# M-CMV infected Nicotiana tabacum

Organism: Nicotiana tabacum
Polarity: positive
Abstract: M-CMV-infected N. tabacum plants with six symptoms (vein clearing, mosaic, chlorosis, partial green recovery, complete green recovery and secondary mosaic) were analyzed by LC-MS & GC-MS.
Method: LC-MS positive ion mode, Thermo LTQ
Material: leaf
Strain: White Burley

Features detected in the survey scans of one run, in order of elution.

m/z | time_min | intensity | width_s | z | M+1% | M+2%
236.9 | 0.59 | 1.2e5 | 5 | 1 | 18 | -
320.9 | 0.60 | 1.8e5 | 2 | 1 | 15 | -
404.8 | 0.60 | 1.2e5 | 2 | 1 | 22 | -
112.0 | 0.60 | 1.1e5 | 4 | 1 | 11 | -
488.7 | 0.61 | 9.7e4 | 2 | - | - | -
202.0 | 0.62 | 1.1e5 | 2 | - | - | -
168.8 | 0.63 | 1.3e6 | 3 | - | - | -
206.9 | 0.63 | 1.0e6 | 3 | 1 | 4 | -
290.9 | 0.63 | 9.6e5 | 3 | - | - | -
542.7 | 0.63 | 6.4e5 | 2 | - | - | -
374.7 | 0.63 | 5.3e5 | 2 | 1 | 11 | -
458.7 | 0.63 | 4.3e5 | 2 | - | - | -
544.8 | 0.63 | 2.9e5 | 3 | - | - | -
626.6 | 0.63 | 2.8e5 | 2 | 1 | 21 | -
628.6 | 0.63 | 1.8e5 | 2 | 1 | 19 | -
710.6 | 0.63 | 1.7e5 | 2 | 1 | 52 | -
84.9 | 0.63 | 1.6e5 | 4 | - | - | -
794.5 | 0.63 | 1.4e5 | 2 | 1 | 34 | -
544.1 | 0.63 | 1.4e5 | 3 | - | - | -
164.2 | 0.63 | 1.3e5 | 3 | - | - | -
712.6 | 0.63 | 1.3e5 | 2 | 1 | 25 | -
796.5 | 0.63 | 1.1e5 | 4 | 1 | 29 | -
208.9 | 0.63 | 3.7e5 | 2 | - | - | -
460.8 | 0.63 | 2.3e5 | 3 | - | - | -
630.7 | 0.63 | 1.2e5 | 2 | - | - | -
462.9 | 0.64 | 1.0e5 | 2 | 1 | 25 | -
170.9 | 0.65 | 1.4e6 | 1 | 1 | 9 | 9
175.2 | 0.65 | 1.0e6 | 1 | 1 | 7 | 2
185.0 | 0.65 | 7.5e5 | 1 | - | - | -
156.1 | 0.65 | 2.2e5 | 1 | 1 | 6 | -
243.2 | 0.65 | 1.2e5 | 1 | - | - | -
317.1 | 0.65 | 1.1e5 | 1 | 1 | 15 | -
194.0 | 0.65 | 1.0e5 | 1 | - | - | -
104.0 | 0.65 | 1.2e7 | 1 | 1 | 6 | 7
133.0 | 0.65 | 5.2e6 | 1 | - | - | -
225.1 | 0.65 | 1.0e6 | 1 | 1 | 11 | 2
278.9 | 0.65 | 8.2e5 | 2 | 1 | 12 | -
304.2 | 0.65 | 1.0e5 | 2 | - | - | -
278.2 | 0.65 | 9.9e4 | 3 | - | - | -
147.1 | 0.66 | 2.9e7 | 2 | 1 | 9 | 1
292.9 | 0.66 | 2.5e6 | 2 | 1 | 10 | 3
90.0 | 0.66 | 2.0e6 | 1 | 1 | 4 | -
134.0 | 0.66 | 1.4e6 | 1 | 1 | 8 | -
292.2 | 0.66 | 3.0e5 | 2 | - | - | -
184.1 | 0.66 | 1.5e5 | 2 | - | - | -
120.0 | 0.66 | 1.8e6 | 1 | 1 | 6 | 1
130.1 | 0.66 | 9.3e4 | 2 | - | - | -
249.9 | 0.68 | 1.5e5 | 2 | - | - | -
357.1 | 0.68 | 2.5e5 | 2 | 1 | 18 | -
201.9 | 0.68 | 2.4e5 | 3 | - | - | -
188.0 | 0.68 | 1.4e5 | 3 | - | - | -
335.0 | 0.68 | 1.2e5 | 2 | 1 | 8 | -
339.2 | 0.68 | 1.1e5 | 2 | - | - | -
170.0 | 0.69 | 4.5e5 | 3 | - | - | -
176.1 | 0.69 | 1.1e5 | 2 | - | - | -
205.1 | 0.70 | 1.0e6 | 3 | 1 | 10 | -
169.0 | 0.70 | 3.3e5 | 3 | - | - | -
181.1 | 0.70 | 9.4e4 | 8 | - | - | -
198.0 | 0.71 | 1.0e6 | 3 | 1 | 9 | 3
163.0 | 0.71 | 5.2e5 | 4 | - | - | -
309.2 | 0.71 | 1.7e5 | 2 | 1 | 28 | -
145.0 | 0.71 | 1.6e5 | 3 | 1 | 14 | -
204.2 | 0.71 | 1.5e5 | 4 | - | - | -
325.1 | 0.71 | 1.4e5 | 2 | 1 | 15 | -
177.1 | 0.71 | 1.1e5 | 3 | - | - | -
118.0 | 0.72 | 7.7e5 | 2 | 1 | 7 | -
100.0 | 0.72 | 9.9e4 | 2 | - | - | -
137.0 | 0.72 | 4.1e5 | 3 | - | - | -
138.0 | 0.72 | 2.1e5 | 2 | 1 | 13 | 6
357.4 | 0.72 | 1.3e5 | 2 | - | - | -
154.1 | 0.73 | 1.8e5 | 2 | - | - | -
374.3 | 0.73 | 1.6e5 | 3 | - | - | -
93.0 | 0.73 | 1.3e5 | 4 | 1 | 7 | 2
191.1 | 0.73 | 1.3e5 | 2 | 1 | 15 | -
160.1 | 0.73 | 1.1e5 | 2 | - | - | -
203.2 | 0.73 | 9.5e4 | 2 | - | - | -
116.0 | 0.75 | 1.7e6 | 2 | 1 | 7 | -
231.0 | 0.75 | 1.6e5 | 2 | 1 | 14 | -
434.1 | 0.76 | 4.7e5 | 2 | 1 | 14 | 3
193.0 | 0.76 | 4.5e5 | 3 | 1 | 8 | -
86.0 | 0.76 | 2.9e5 | 1 | 1 | 8 | -
416.9 | 0.76 | 1.3e5 | 2 | 1 | 20 | 6
272.0 | 0.76 | 2.7e5 | 3 | 1 | 11 | -
98.1 | 0.77 | 3.9e5 | 2 | 1 | 9 | -
226.1 | 0.77 | 3.7e5 | 3 | 1 | 12 | -
286.1 | 0.78 | 6.0e5 | 3 | 1 | 16 | 4
118.1 | 0.79 | 1.8e5 | 2 | - | - | -
224.9 | 0.80 | 1.3e5 | 2 | - | - | -
210.1 | 0.80 | 2.2e6 | 2 | 1 | 10 | 2
131.1 | 0.80 | 5.9e5 | 2 | 1 | 10 | -
274.1 | 0.80 | 1.4e5 | 3 | 1 | 20 | -
242.0 | 0.81 | 3.4e5 | 7 | 1 | 12 | -
175.1 | 0.82 | 6.5e5 | 2 | 1 | 11 | -
360.1 | 0.82 | 6.4e5 | 2 | 1 | 15 | 4
174.2 | 0.82 | 1.7e5 | 2 | - | - | -
335.2 | 0.83 | 2.4e5 | 2 | 1 | 12 | -
255.1 | 0.83 | 8.0e5 | 2 | 1 | 12 | 2
144.1 | 0.84 | 2.6e5 | 2 | - | - | -
168.1 | 0.84 | 1.4e5 | 3 | - | - | -
150.1 | 0.85 | 2.8e5 | 2 | 1 | 19 | -
272.2 | 0.86 | 9.4e4 | 2 | 1 | 19 | -
102.0 | 0.87 | 9.6e5 | 2 | 1 | 7 | -
84.0 | 0.87 | 8.8e5 | 2 | 1 | 7 | -
330.2 | 0.87 | 4.1e5 | 2 | 1 | 12 | 3
152.0 | 0.89 | 2.4e6 | 2 | 1 | 6 | 2
135.0 | 0.89 | 4.2e5 | 2 | - | - | -
322.0 | 0.89 | 1.7e5 | 4 | 1 | 25 | -
161.1 | 0.89 | 2.1e5 | 2 | 1 | 17 | -
136.0 | 0.91 | 6.0e6 | 2 | 1 | 7 | -
330.1 | 0.92 | 3.2e5 | 2 | 1 | 13 | -
146.0 | 0.95 | 5.3e5 | 2 | - | - | -
118.0 | 0.96 | 5.7e6 | 2 | 1 | 6 | 1
244.1 | 0.96 | 3.9e5 | 2 | 1 | 11 | -
235.0 | 0.96 | 1.4e5 | 2 | 1 | 17 | -
487.1 | 0.96 | 1.1e5 | 2 | 1 | 17 | -
515.4 | 0.98 | 2.3e5 | 2 | 1 | 26 | 6
130.1 | 0.99 | 3.4e5 | 2 | 1 | 11 | -
256.1 | 1.00 | 6.9e5 | 2 | 1 | 12 | 3
132.1 | 1.04 | 6.0e5 | 2 | 1 | 13 | -
168.0 | 1.05 | 2.9e5 | 2 | - | - | -
338.9 | 1.08 | 2.7e5 | 2 | 1 | 16 | 4
170.0 | 1.08 | 5.6e6 | 2 | 1 | 9 | 1
149.1 | 1.08 | 3.6e6 | 2 | 1 | 11 | -
515.4 | 1.10 | 1.6e5 | 2 | 1 | 28 | -
240.2 | 1.11 | 4.9e5 | 2 | 1 | 19 | -
153.1 | 1.12 | 3.0e7 | 2 | 1 | 6 | 5
304.9 | 1.12 | 1.2e6 | 2 | 1 | 15 | 4
304.1 | 1.12 | 2.5e5 | 2 | - | - | -
415.0 | 1.12 | 1.4e5 | 2 | 1 | 21 | 7
150.0 | 1.13 | 7.7e5 | 2 | 1 | 9 | -
124.1 | 1.13 | 9.6e4 | 2 | - | - | -
240.2 | 1.15 | 2.4e5 | 2 | 1 | 21 | 5
356.0 | 1.15 | 1.3e5 | 1 | 1 | 11 | -
179.1 | 1.15 | 1.2e5 | 2 | - | - | -
163.1 | 1.17 | 1.0e8 | 2 | 1 | 10 | 1
324.8 | 1.17 | 5.4e6 | 2 | 1 | 16 | 2
323.9 | 1.17 | 1.2e6 | 3 | - | - | -
235.8 | 1.19 | 9.7e4 | 6 | - | - | -
93.0 | 1.22 | 6.1e5 | 4 | 1 | 6 | -
354.7 | 1.22 | 2.0e5 | 3 | - | - | -
400.9 | 1.22 | 9.4e4 | 3 | - | - | -
361.0 | 1.22 | 2.0e5 | 6 | 1 | 31 | -
354.9 | 1.22 | 1.4e5 | 5 | - | - | -
144.1 | 1.26 | 1.2e5 | 2 | - | - | -
210.0 | 1.26 | 3.6e6 | 6 | 1 | 7 | 2
438.0 | 1.26 | 1.8e5 | 7 | 1 | 29 | -
515.4 | 1.27 | 8.1e5 | 2 | 1 | 27 | 8
193.0 | 1.27 | 5.0e5 | 6 | 1 | 8 | -
258.2 | 1.27 | 9.9e4 | 3 | - | - | -
401.6 | 1.28 | 4.5e5 | 4 | 1 | 9 | -
222.0 | 1.28 | 3.4e5 | 3 | 1 | 14 | 14
202.2 | 1.28 | 6.5e5 | 2 | 1 | 12 | -
324.1 | 1.29 | 1.0e5 | 3 | - | - | -
179.1 | 1.31 | 8.9e5 | 2 | 1 | 11 | -
124.0 | 1.31 | 2.5e5 | 3 | 1 | 10 | -
332.2 | 1.32 | 3.0e5 | 1 | 1 | 16 | -
320.8 | 1.32 | 1.9e5 | 1 | - | - | -
233.8 | 1.32 | 1.5e5 | 1 | 1 | 21 | -
338.8 | 1.32 | 1.1e5 | 1 | 1 | 16 | -
161.1 | 1.32 | 1.1e7 | 1 | 1 | 13 | -
130.0 | 1.33 | 4.6e5 | 2 | 1 | 8 | -
147.0 | 1.33 | 4.2e5 | 2 | 1 | 12 | -
515.4 | 1.33 | 3.3e5 | 2 | 1 | 34 | 8
289.8 | 1.33 | 1.5e5 | 2 | - | - | -
259.0 | 1.33 | 1.3e5 | 2 | 1 | 15 | -
96.1 | 1.35 | 2.5e5 | 4 | - | - | -
370.4 | 1.36 | 1.2e5 | 1 | - | - | -
138.0 | 1.36 | 5.9e6 | 2 | 1 | 9 | 1
186.1 | 1.36 | 5.2e6 | 2 | 1 | 10 | 2
371.1 | 1.36 | 4.1e5 | 2 | 1 | 19 | -
322.9 | 1.36 | 1.6e5 | 4 | 1 | 25 | -
182.1 | 1.37 | 4.4e6 | 2 | 1 | 11 | 1
367.0 | 1.37 | 5.1e5 | 2 | 1 | 22 | 5
363.0 | 1.37 | 2.9e5 | 2 | 1 | 21 | 4
185.3 | 1.37 | 1.4e5 | 3 | - | - | -
366.4 | 1.37 | 1.0e5 | 2 | - | - | -
323.1 | 1.37 | 9.7e4 | 2 | - | - | -
429.9 | 1.38 | 1.1e5 | 2 | 1 | 19 | 8
425.9 | 1.38 | 3.7e5 | 2 | - | - | -
245.0 | 1.39 | 1.1e6 | 2 | 1 | 10 | 3
488.9 | 1.39 | 6.1e5 | 2 | 1 | 24 | 3
262.1 | 1.39 | 1.1e5 | 2 | 1 | 23 | -
330.2 | 1.41 | 1.1e5 | 2 | 1 | 16 | -
256.1 | 1.42 | 2.4e5 | 2 | 1 | 11 | 7
210.0 | 1.42 | 1.8e5 | 8 | - | - | -
136.0 | 1.42 | 2.6e5 | 2 | 1 | 9 | -
119.0 | 1.42 | 1.1e5 | 2 | - | - | -
226.1 | 1.44 | 1.3e5 | 2 | 1 | 19 | -
205.0 | 1.45 | 2.5e5 | 2 | 1 | 13 | -
263.0 | 1.47 | 1.5e5 | 3 | 1 | 27 | 8
307.2 | 1.47 | 9.7e4 | 3 | - | - | -
132.0 | 1.48 | 6.8e6 | 2 | 1 | 7 | 1
268.1 | 1.49 | 1.5e5 | 1 | 1 | 17 | -
135.0 | 1.53 | 2.9e7 | 2 | 1 | 7 | 1
268.9 | 1.53 | 1.6e6 | 2 | 1 | 10 | 2
207.9 | 1.53 | 1.4e5 | 2 | - | - | -
412.9 | 1.53 | 9.4e4 | 3 | 1 | 23 | -
265.9 | 1.53 | 6.8e5 | 2 | 1 | 15 | -
348.2 | 1.53 | 2.1e5 | 2 | 1 | 15 | -
262.8 | 1.53 | 1.4e5 | 2 | 1 | 30 | -
